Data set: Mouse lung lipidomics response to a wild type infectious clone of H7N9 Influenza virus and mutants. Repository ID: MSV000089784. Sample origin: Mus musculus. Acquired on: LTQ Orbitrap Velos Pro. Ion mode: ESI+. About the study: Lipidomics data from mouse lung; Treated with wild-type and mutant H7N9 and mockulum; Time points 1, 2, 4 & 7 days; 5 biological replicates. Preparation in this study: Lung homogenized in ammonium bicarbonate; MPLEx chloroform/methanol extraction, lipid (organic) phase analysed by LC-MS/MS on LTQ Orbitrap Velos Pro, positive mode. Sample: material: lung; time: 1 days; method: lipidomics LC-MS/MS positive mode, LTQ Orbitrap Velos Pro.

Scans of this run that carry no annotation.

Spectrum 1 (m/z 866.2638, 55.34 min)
m/z,интенсивность [%]
355.0575,47
356.0389,21
357.0402,36
429.0707,12
431.1244,14
447.1177,16
505.1154,22
579.0875,14
817.1149,100
831.2137,36

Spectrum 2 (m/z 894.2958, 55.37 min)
m/z,интенсивность [%]
355.0925,99
356.0288,47
357.0866,85
431.1110,26
445.2338,30
447.1409,32
505.1643,42
816.5695,24
817.2397,100
831.2738,43

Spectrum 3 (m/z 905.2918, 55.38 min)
m/z,интенсивность [%]
353.0425,56
565.1847,31
634.4545,29
651.6926,33
698.0505,49
844.6537,32
845.6401,47
860.6589,73
869.7102,34
887.8188,100

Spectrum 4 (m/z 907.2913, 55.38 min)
m/z,интенсивность [%]
266.8912,31
355.0551,31
356.2565,27
429.1720,100
430.1345,45
478.3960,49
549.7478,29
640.3153,45
847.8003,29
889.8394,41

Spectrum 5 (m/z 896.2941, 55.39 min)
m/z,интенсивность [%]
355.1699,29
356.0811,38
357.0550,68
358.0928,36
359.1198,26
431.1380,23
505.1963,23
506.1404,25
819.2156,100
833.3418,36

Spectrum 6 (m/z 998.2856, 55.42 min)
m/z,интенсивность [%]
281.1031,10
341.0027,10
355.0698,36
371.1241,20
429.0811,58
445.1717,18
503.0775,49
962.2439,25
963.2452,100
980.6360,4

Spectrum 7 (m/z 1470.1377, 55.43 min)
m/z,интенсивность [%]
734.6053,53
735.6261,100
736.6069,61
748.6388,8
749.6162,16
750.6285,11
918.6793,5
919.7401,5
1411.1265,5

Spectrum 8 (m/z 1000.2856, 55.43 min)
m/z,интенсивность [%]
281.1549,14
355.1175,20
356.2076,7
371.2357,11
429.2015,21
430.1454,14
431.2305,9
503.1558,15
505.2471,19
965.1989,100

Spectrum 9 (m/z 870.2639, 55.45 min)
m/z,интенсивность [%]
356.1727,4
357.0272,11
358.0430,8
359.0955,7
449.1729,3
507.1388,4
820.5094,7
821.2120,31
835.2330,11
870.2516,100

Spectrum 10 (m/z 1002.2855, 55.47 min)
m/z,интенсивность [%]
282.0750,9
355.2379,8
357.1121,13
371.0705,11
373.1108,11
429.1750,19
430.2454,11
431.2631,21
505.2262,39
967.2284,100

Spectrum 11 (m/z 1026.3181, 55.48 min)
m/z,интенсивность [%]
266.8739,13
281.0580,41
340.9663,32
355.0991,68
371.0988,34
414.9791,11
429.0250,100
445.1422,40
503.1407,87
963.2421,48

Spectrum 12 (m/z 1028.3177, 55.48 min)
m/z,интенсивность [%]
266.9781,30
354.9558,40
356.1404,25
371.0891,56
429.1351,100
430.1802,54
431.0935,59
503.2566,29
504.3907,39
505.1986,32

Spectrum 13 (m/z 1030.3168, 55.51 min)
m/z,интенсивность [%]
355.0279,85
357.1081,38
371.0478,42
373.1387,53
429.1091,65
430.1351,49
432.2256,36
505.1667,60
507.1740,57
967.2673,100

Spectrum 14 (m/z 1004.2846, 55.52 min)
m/z,интенсивность [%]
355.1632,16
357.1248,15
373.1145,15
431.1666,17
432.0530,13
433.1668,12
449.0353,8
507.1554,22
968.4478,26
969.2386,100

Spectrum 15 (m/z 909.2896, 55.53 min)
m/z,интенсивность [%]
342.1883,21
411.2823,16
554.6437,17
603.7074,17
649.6712,100
834.6368,19
848.7456,20
849.8433,29
863.9280,16
891.6815,58

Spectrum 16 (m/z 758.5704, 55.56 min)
m/z,интенсивность [%]
184.0172,100
575.5272,5
698.5312,21
699.5148,39
740.6731,5

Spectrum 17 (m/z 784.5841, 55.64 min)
m/z,интенсивность [%]
184.0119,35
600.5566,14
601.5453,8
723.5734,9
724.5721,100
725.5172,55

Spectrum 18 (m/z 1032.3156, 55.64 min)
m/z,интенсивность [%]
281.0711,38
357.0268,86
359.1223,36
373.1407,35
431.1181,59
432.0860,47
505.2007,35
507.0506,63
509.0787,36
969.2185,100

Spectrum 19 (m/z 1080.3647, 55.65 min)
m/z,интенсивность [%]
478.3354,49
504.3429,40
812.0531,41
815.1277,54
889.7034,41
1021.7828,45
1037.8885,49
1062.1042,81
1063.0278,68
1063.8802,100

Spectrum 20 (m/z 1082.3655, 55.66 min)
m/z,интенсивность [%]
391.3591,21
426.5037,14
447.3115,17
450.3269,14
465.0936,17
577.5535,27
602.3718,22
721.4329,35
826.6829,17
1064.7175,100

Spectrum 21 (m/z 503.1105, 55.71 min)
m/z,интенсивность [%]
149.0450,100
167.0555,19
221.0845,20
281.0515,62
299.0622,79
326.9659,15
341.0183,15
344.9767,46
359.0290,19
415.0371,39

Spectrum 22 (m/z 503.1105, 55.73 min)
m/z,интенсивность [%]
221.0446,12
281.0110,100
340.9865,13
415.0456,31

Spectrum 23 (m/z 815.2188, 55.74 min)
m/z,интенсивность [%]
120.9663,28
164.0083,40
184.0733,79
185.0771,17
186.0777,15
651.5347,27
652.5397,7
673.5168,100
674.5212,23
771.4930,9

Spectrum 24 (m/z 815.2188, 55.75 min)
m/z,интенсивность [%]
184.0213,24
629.6304,29
630.6296,17
673.6036,83
674.5540,39
691.6827,8
755.5555,17
756.5568,7
771.5562,100
772.5664,47

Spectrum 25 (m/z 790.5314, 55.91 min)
m/z,интенсивность [%]
183.9937,8
605.5659,24
649.5183,100
650.2853,4
667.5385,7
731.5234,5
747.5138,100

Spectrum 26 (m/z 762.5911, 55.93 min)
m/z,интенсивность [%]
184.0433,100
185.0284,28
186.0225,11

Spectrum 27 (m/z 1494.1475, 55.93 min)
m/z,интенсивность [%]
734.6118,93
748.6166,11
760.6390,100
774.6538,16
917.6498,5
943.7827,7
1435.1775,6

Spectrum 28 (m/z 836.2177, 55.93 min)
m/z,интенсивность [%]
184.0702,100
371.0980,20
372.1545,11
373.1705,13
429.1544,11
431.1951,18
445.1345,13
446.1290,12
447.1763,21
651.5677,14

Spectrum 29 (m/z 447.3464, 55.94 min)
m/z,интенсивность [%]
85.0911,16
99.0957,16
141.0431,66
148.9789,6
289.0445,100
307.1154,32
430.9983,7

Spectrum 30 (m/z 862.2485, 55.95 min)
m/z,интенсивность [%]
184.0017,100
266.9988,15
341.0660,23
355.1277,39
371.0598,62
429.1345,42
445.1198,64
677.4556,14
802.6304,16
844.6520,19

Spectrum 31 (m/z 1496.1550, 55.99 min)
m/z,интенсивность [%]
734.6006,52
735.6112,91
736.6022,53
749.6886,14
760.5883,55
761.6143,100
762.5933,56
775.7213,14
776.6737,8
1437.2168,10

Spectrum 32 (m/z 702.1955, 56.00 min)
m/z,интенсивность [%]
207.0428,7
237.0860,100
238.0626,33
239.0694,45
311.1108,12
312.2225,6
313.1277,9
385.1241,5
387.2002,8
684.8831,5

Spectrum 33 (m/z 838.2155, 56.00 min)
m/z,интенсивность [%]
184.0190,87
357.0945,51
371.1256,34
373.0872,61
431.1065,43
447.1115,75
448.1238,32
449.0966,44
652.5636,36
653.5795,100

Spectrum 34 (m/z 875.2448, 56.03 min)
m/z,интенсивность [%]
183.9848,21
292.1033,35
591.3932,20
689.7085,24
690.8530,36
691.5858,33
814.6537,91
815.5214,100
856.6968,65
857.5553,39

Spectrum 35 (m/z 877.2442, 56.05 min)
m/z,интенсивность [%]
300.0565,74
478.3730,72
504.4736,77
505.3687,42
560.2983,48
816.6074,50
817.5205,45
818.6942,67
858.6899,100
859.6976,97

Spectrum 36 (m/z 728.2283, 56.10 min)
m/z,интенсивность [%]
363.3799,19
364.2725,100
365.2718,78
366.2665,13
390.2845,10
586.5726,14
587.5712,66
669.5087,25
709.5765,35
710.5698,15

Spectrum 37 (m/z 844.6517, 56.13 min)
m/z,интенсивность [%]
183.9928,28
588.3745,5
659.6497,89
703.6512,100
704.7021,4
784.6653,12
785.6501,20
786.6624,13
801.6606,6
826.6547,47

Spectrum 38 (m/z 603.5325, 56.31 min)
m/z,интенсивность [%]
245.1613,4
249.1295,4
263.2297,22
265.2132,15
267.2463,9
319.2374,21
529.5103,9
547.6197,3
585.5802,4
603.5270,100

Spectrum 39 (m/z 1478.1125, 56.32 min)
m/z,интенсивность [%]
718.4780,100
734.6522,20
744.6202,67
748.6022,15
757.7056,8
758.6440,15
760.6211,38
762.6464,9
774.7316,7
916.1948,7

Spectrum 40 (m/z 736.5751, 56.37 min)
m/z,интенсивность [%]
184.0734,100
185.0771,26
186.0778,12

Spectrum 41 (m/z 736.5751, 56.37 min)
m/z,интенсивность [%]
184.0172,100
185.0114,28
185.9851,11

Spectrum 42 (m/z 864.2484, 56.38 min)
m/z,интенсивность [%]
183.9940,47
355.1405,100
371.1468,34
429.1013,52
445.1227,45
782.7041,87
805.5686,39
815.1588,75
829.1487,34
846.2993,25

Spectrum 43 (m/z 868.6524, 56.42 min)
m/z,интенсивность [%]
612.3777,4
683.6749,44
783.6696,6
809.6343,15
810.7424,100
850.6449,16

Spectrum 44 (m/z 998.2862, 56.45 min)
m/z,интенсивность [%]
341.0785,22
348.2391,22
372.1882,22
429.1273,34
503.1408,27
935.7235,22
962.1423,30
963.2314,100
979.8010,31
980.9771,54

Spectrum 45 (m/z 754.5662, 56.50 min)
m/z,интенсивность [%]
146.9819,48
184.0731,18
264.2686,17
365.2659,18
389.3053,48
390.3089,100
391.3122,76
549.4845,19
571.4684,51
695.4478,26

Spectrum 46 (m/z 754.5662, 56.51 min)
m/z,интенсивность [%]
364.3076,77
365.2964,100
366.2960,50
389.3277,22
390.3403,47
391.3206,37
574.6436,8
613.6318,29
695.5553,27
736.6273,39

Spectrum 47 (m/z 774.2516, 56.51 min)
m/z,интенсивность [%]
120.9664,14
146.9820,9
164.0085,34
184.0735,100
491.2541,11
611.5408,9
633.5225,25
649.5170,12
650.5198,10
731.4993,65

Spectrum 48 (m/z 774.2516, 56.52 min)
m/z,интенсивность [%]
184.0025,11
371.0860,8
386.2509,8
390.2923,14
445.0797,7
633.5888,13
649.5660,27
650.5645,14
651.5754,9
731.5250,100

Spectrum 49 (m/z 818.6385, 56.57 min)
m/z,интенсивность [%]
183.9763,34
634.6068,44
678.5940,71
759.7067,7
760.6072,17
761.6104,100
776.6410,6
800.7928,6
801.6392,33
802.7367,7

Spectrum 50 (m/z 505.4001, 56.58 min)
m/z,интенсивность [%]
109.1017,51
124.9999,40
137.1324,37
149.0440,49
163.0154,81
181.0248,42
184.0727,89
301.0578,42
349.0448,35
447.2890,100

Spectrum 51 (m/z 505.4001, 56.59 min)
m/z,интенсивность [%]
281.0821,27
282.9825,18
417.1581,16
442.2668,16
445.4383,15
447.2943,42
460.4006,41
487.4045,100
488.4524,29
489.2714,18

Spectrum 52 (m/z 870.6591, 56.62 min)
m/z,интенсивность [%]
184.0535,29
585.8099,17
685.7074,85
729.6414,100
807.6522,10
810.5981,20
811.4996,51
812.5494,27
852.0182,11
852.7191,49

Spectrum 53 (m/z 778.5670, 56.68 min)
m/z,интенсивность [%]
385.3054,18
386.3078,34
387.2965,24
389.3277,26
390.2825,61
392.3226,71
393.3003,100
394.2971,50
637.5651,17
760.6167,47

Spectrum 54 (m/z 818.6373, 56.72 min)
m/z,интенсивность [%]
184.0143,32
633.6299,60
677.5988,53
695.5599,5
758.6160,5
759.6316,15
760.6262,100
775.7211,7
800.6014,26
801.6914,6

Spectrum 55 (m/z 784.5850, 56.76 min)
m/z,интенсивность [%]
184.0426,82
185.0084,4
599.6011,4
600.5648,14
601.5537,8
643.6165,13
723.5735,9
724.5935,100
725.5726,52

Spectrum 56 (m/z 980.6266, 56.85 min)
m/z,интенсивность [%]
280.9842,39
354.9918,34
429.0773,53
503.2918,82
635.5490,28
711.1248,22
786.8469,20
920.8960,21
962.8340,100
963.9321,21

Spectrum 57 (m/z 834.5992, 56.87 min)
m/z,интенсивность [%]
184.0004,95
355.0362,8
371.0739,8
649.5743,11
650.5782,12
651.5782,11
773.5536,9
774.5867,100
775.5630,69
776.5852,27

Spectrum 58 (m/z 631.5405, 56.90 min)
m/z,интенсивность [%]
267.2402,24
268.2555,25
271.2079,27
289.2423,19
345.3376,43
346.3585,48
571.6649,19
612.8473,28
613.6837,100
614.5822,17

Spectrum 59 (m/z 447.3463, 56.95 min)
m/z,интенсивность [%]
99.1010,15
141.0114,70
149.0351,5
289.0471,100
307.1197,30

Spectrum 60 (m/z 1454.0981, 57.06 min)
m/z,интенсивность [%]
184.0732,100
185.0768,12
285.1477,5
488.2349,5
901.3402,5
935.8771,6
1036.0032,6
1262.4351,8
1295.4772,7
1297.8118,23

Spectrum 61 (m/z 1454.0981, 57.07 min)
m/z,интенсивность [%]
718.6667,78
719.6128,46
720.5825,66
734.4242,100
735.6173,91
736.7426,71
748.6378,25
749.6993,20
918.6976,17
1395.0939,27

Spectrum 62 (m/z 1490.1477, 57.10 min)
m/z,интенсивность [%]
697.6322,16
704.6117,22
730.6345,13
746.8726,13
748.6760,13
756.6571,100
758.8262,24
786.7139,17
788.5707,34
970.7981,12

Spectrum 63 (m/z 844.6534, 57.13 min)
m/z,интенсивность [%]
183.9706,13
605.5811,16
659.7281,93
682.6965,25
703.6014,17
721.7135,9
785.5822,28
786.6155,100
787.3256,11
826.7424,65

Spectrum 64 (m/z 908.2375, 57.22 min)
m/z,интенсивность [%]
149.0448,12
223.0635,13
225.0430,10
281.0515,26
285.0100,41
299.0621,30
305.9809,19
341.0181,31
355.0702,100
359.0289,38

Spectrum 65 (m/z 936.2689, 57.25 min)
m/z,интенсивность [%]
341.0149,84
355.1329,78
371.1021,81
429.1596,71
445.1808,87
519.1432,56
729.1522,52
876.6892,100
917.8246,85
918.7196,57

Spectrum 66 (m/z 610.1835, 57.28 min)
m/z,интенсивность [%]
149.0450,17
221.0845,29
239.0951,14
281.0516,16
285.0100,30
299.0622,20
355.0702,100
400.9853,12
415.0372,10
418.9960,7

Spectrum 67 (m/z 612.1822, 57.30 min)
m/z,интенсивность [%]
149.0451,15
221.0847,24
239.0953,11
285.0101,13
299.0623,13
301.0592,11
355.0706,65
356.0712,41
357.0683,100
417.0358,13

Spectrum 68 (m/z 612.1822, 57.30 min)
m/z,интенсивность [%]
221.0646,6
281.0518,5
283.0610,5
355.1085,74
356.0870,66
357.0406,100
371.0836,4
373.0933,5
579.1357,9
595.1224,5

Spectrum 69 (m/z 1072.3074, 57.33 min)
m/z,интенсивность [%]
281.1033,17
355.1746,39
356.0807,16
371.0857,13
429.1303,33
430.1615,18
445.1556,11
503.1364,13
504.1830,20
1038.3135,100

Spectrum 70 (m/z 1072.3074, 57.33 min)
m/z,интенсивность [%]
281.0157,20
340.9668,17
355.1603,54
371.0604,13
429.0453,35
445.1653,14
503.1075,38
577.1844,6
1036.5889,28
1037.2898,100

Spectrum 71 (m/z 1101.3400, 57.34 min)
m/z,интенсивность [%]
280.9985,35
341.0076,27
355.0927,100
356.1264,36
357.2059,37
373.1158,27
429.1613,29
431.1240,50
503.2221,35
1039.2633,49

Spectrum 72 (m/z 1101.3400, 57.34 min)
m/z,интенсивность [%]
281.0246,48
341.0775,35
355.0753,100
356.1340,61
371.1894,25
429.0847,63
430.1267,46
503.1960,46
504.1567,44
1038.3831,53

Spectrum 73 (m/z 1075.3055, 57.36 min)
m/z,интенсивность [%]
281.0956,10
355.1739,11
356.0260,10
357.0938,17
429.1017,14
430.0862,13
446.3114,9
504.1678,8
1039.5359,26
1040.3438,100

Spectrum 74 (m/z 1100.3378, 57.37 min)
m/z,интенсивность [%]
266.9431,16
280.9944,32
340.9928,21
355.0237,100
371.1559,23
429.0400,53
445.1641,26
503.1856,39
577.2220,8
1037.3226,40

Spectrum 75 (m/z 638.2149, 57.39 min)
m/z,интенсивность [%]
283.3469,30
309.3127,29
311.2737,32
355.0297,38
429.1561,50
519.0897,92
581.4552,14
592.7991,11
619.5781,26
621.0145,100

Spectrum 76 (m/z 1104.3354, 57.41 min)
m/z,интенсивность [%]
280.9632,41
355.1212,100
356.1281,60
357.1275,75
430.1243,47
431.1170,78
447.1279,48
504.2698,31
505.1523,72
1041.4016,82

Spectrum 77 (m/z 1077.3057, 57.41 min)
m/z,интенсивность [%]
355.1380,11
356.0807,18
357.1207,17
358.0336,12
431.2039,15
432.1744,9
505.1887,10
507.2167,8
1041.6515,24
1042.3044,100

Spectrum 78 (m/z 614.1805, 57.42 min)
m/z,интенсивность [%]
149.0447,25
221.0840,26
223.0807,26
285.0093,19
287.0065,39
301.0590,23
356.0704,26
357.0676,100
358.0681,46
359.0652,59

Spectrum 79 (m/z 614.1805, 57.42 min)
m/z,интенсивность [%]
223.0372,5
283.0060,6
355.0562,18
356.0696,22
357.0623,100
358.0477,51
359.0250,66
373.1312,6
581.0873,12
597.2385,6

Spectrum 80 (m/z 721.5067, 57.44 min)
m/z,интенсивность [%]
184.0733,100
185.0770,31
186.0777,22

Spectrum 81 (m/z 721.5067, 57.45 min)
m/z,интенсивность [%]
184.0521,100
185.0223,31
186.0468,23
580.6389,8
703.6244,5

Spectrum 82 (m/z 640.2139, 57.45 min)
m/z,интенсивность [%]
251.1043,80
283.2016,69
325.1315,99
356.1238,52
357.1779,69
521.0148,82
576.5486,43
621.9698,70
623.2666,100
624.0535,41

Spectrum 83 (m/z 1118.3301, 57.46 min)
m/z,интенсивность [%]
265.2729,59
508.2556,68
630.7966,37
792.7704,47
803.5956,49
822.1293,45
955.8600,100
1008.0970,45
1042.1669,59
1103.1886,65

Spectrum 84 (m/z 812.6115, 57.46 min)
m/z,интенсивность [%]
184.0331,100
184.9745,11
627.5793,14

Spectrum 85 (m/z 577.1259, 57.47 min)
m/z,интенсивность [%]
221.0180,93
264.2918,31
265.3120,27
281.0316,55
355.1174,100
415.0854,51
489.0470,47
558.5319,37
559.5797,42
560.5018,10

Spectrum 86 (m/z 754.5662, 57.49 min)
m/z,интенсивность [%]
361.3184,11
362.2917,20
363.2875,14
364.2651,8
365.2740,8
392.3059,54
393.3134,82
394.3102,52
613.5912,100
736.6100,29

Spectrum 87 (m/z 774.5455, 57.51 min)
m/z,интенсивность [%]
184.0028,23
237.0639,9
414.2987,7
633.5875,17
651.6021,8
731.5173,100
732.2444,5

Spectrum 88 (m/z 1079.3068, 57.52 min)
m/z,интенсивность [%]
1044.0511,100

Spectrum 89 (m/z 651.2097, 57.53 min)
m/z,интенсивность [%]
183.0964,20
184.1250,33
185.1427,19
341.3625,100
380.4221,32
574.6110,26
615.5073,24
632.8208,63
633.6340,86
634.4955,61

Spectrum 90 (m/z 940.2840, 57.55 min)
m/z,интенсивность [%]
342.9590,12
343.7086,8
355.0741,25
356.2457,29
429.2166,30
430.1849,42
431.0952,41
447.2606,8
891.1761,100
905.3608,41

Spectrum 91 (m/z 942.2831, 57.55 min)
m/z,интенсивность [%]
357.1866,47
429.0358,56
430.1470,45
431.1313,43
433.3051,40
555.2065,33
592.3245,34
893.2810,100
907.3788,78
924.3191,67

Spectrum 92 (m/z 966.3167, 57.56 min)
m/z,интенсивность [%]
281.0865,11
341.1175,15
355.0847,60
371.1816,16
429.1205,100
445.1882,24
503.1933,13
889.2982,33
903.3279,16
948.0192,11

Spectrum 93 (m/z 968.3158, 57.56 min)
m/z,интенсивность [%]
355.1511,91
356.0782,51
357.2230,63
373.1256,34
429.0783,100
430.2232,98
431.1639,100
445.2187,41
891.2856,98
905.4207,53

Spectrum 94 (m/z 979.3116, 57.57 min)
m/z,интенсивность [%]
283.1974,43
587.5967,39
669.8020,53
691.6670,68
773.8149,50
833.9786,48
864.8531,59
911.9972,38
947.9545,49
961.4351,100

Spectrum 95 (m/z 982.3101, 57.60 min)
m/z,интенсивность [%]
282.2120,28
311.3643,100
429.2082,31
548.5042,30
728.2064,31
796.3066,27
901.6992,34
922.6642,37
949.0186,30
964.9619,32

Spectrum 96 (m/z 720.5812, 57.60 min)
m/z,интенсивность [%]
184.0734,100
185.0771,22
186.0779,10

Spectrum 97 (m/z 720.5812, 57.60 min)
m/z,интенсивность [%]
184.0224,100
185.0115,27
186.0306,14
479.3546,5
579.5348,13

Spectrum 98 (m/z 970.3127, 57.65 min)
m/z,интенсивность [%]
355.1619,35
356.2014,19
357.1912,36
429.3675,36
430.1851,30
431.2294,100
433.1355,31
520.1863,20
893.2041,72
907.3696,61

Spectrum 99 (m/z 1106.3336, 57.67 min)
m/z,интенсивность [%]
355.1780,26
359.9850,17
431.1281,33
446.2927,17
447.1893,21
505.2290,15
507.2212,23
579.8907,16
1043.1174,100
1089.1511,18

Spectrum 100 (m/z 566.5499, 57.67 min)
m/z,интенсивность [%]
125.8299,29
143.0942,35
149.0202,29
184.0733,40
262.2085,33
264.2689,100
495.1901,29
501.1999,30
517.0512,33
525.8159,30

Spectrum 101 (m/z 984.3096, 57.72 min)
m/z,интенсивность [%]
326.2253,24
356.0741,28
627.5107,48
824.8535,34
923.8491,70
925.6436,25
926.6737,28
948.8008,28
965.8315,25
966.7838,100

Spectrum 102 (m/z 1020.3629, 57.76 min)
m/z,интенсивность [%]
387.4057,53
733.7213,44
765.5159,44
811.9263,50
860.7401,41
922.7483,57
957.8275,40
975.8434,50
1002.4163,100
1003.0647,52

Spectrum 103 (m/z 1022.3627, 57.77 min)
m/z,интенсивность [%]
239.2068,38
291.2520,57
375.2838,44
519.4518,41
623.1193,52
713.3052,100
759.9668,35
893.6837,39
916.7731,41
1004.9297,54

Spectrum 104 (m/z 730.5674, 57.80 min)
m/z,интенсивность [%]
364.2957,8
365.2973,14
366.2974,10
390.2949,22
391.2925,36
392.3020,29
393.3387,13
394.3116,8
589.5842,100
712.6149,19

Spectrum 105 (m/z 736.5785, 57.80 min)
m/z,интенсивность [%]
184.0734,100
185.0771,24
186.0779,11

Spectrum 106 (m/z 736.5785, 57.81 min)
m/z,интенсивность [%]
184.0335,100
185.0033,33
186.0010,13

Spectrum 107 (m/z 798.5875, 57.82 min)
m/z,интенсивность [%]
184.0491,22
185.0213,4
655.6351,9
656.7128,18
657.6396,100
675.5997,4
738.6030,6
739.5638,6
755.5382,41

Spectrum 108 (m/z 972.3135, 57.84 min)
m/z,интенсивность [%]
357.0876,70
430.1585,59
431.2120,68
432.1450,60
433.0800,100
434.2661,47
895.2019,54
909.3625,50
954.2015,55
955.0540,31

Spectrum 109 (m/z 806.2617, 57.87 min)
m/z,интенсивность [%]
184.0735,28
237.0796,100
238.0802,26
239.0762,27
311.0988,6

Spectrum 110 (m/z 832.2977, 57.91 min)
m/z,интенсивность [%]
146.9819,47
149.0454,5
184.0733,73
237.0795,22
281.0517,4
341.3037,8
355.0710,8
627.5388,11
649.5156,100
773.5109,13

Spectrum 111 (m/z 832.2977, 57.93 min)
m/z,интенсивность [%]
354.9842,7
647.6043,5
649.5193,16
755.2128,23
772.7294,12
773.5349,100
774.4821,5
814.6748,4

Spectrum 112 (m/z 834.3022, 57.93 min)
m/z,интенсивность [%]
184.0158,17
355.0479,7
371.0775,7
429.0650,4
445.0809,6
649.5663,5
651.5668,18
757.2178,4
774.5988,19
775.5409,100

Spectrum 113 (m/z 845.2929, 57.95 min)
m/z,интенсивность [%]
184.1306,21
661.7747,11
663.6188,13
704.8132,8
705.7144,100
786.5535,29
787.6219,79
802.7751,8
827.8024,12
828.6976,10

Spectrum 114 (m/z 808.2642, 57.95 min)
m/z,интенсивность [%]
146.9818,48
184.0732,77
223.0642,5
237.0792,100
238.0799,46
239.0758,67
240.0771,14
241.0724,5
603.5332,10
625.5161,10

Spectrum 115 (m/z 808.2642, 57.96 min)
m/z,интенсивность [%]
237.0437,9
238.0223,5
239.0450,8
625.5720,6
749.5629,35
757.5155,4
758.4423,15
759.2250,100
759.9369,5

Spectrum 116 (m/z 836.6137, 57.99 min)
m/z,интенсивность [%]
184.0013,100
651.5308,72
652.5189,8
776.5673,56
777.6340,25
778.5452,4

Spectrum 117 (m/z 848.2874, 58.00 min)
m/z,интенсивность [%]
184.0027,100
503.1828,14
665.7144,20
706.5162,13
707.7350,62
771.2750,18
788.6100,47
789.6154,45
799.2726,19
830.6655,26

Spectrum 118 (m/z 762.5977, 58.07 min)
m/z,интенсивность [%]
184.0531,100
184.9957,21
185.9971,10
663.4792,31
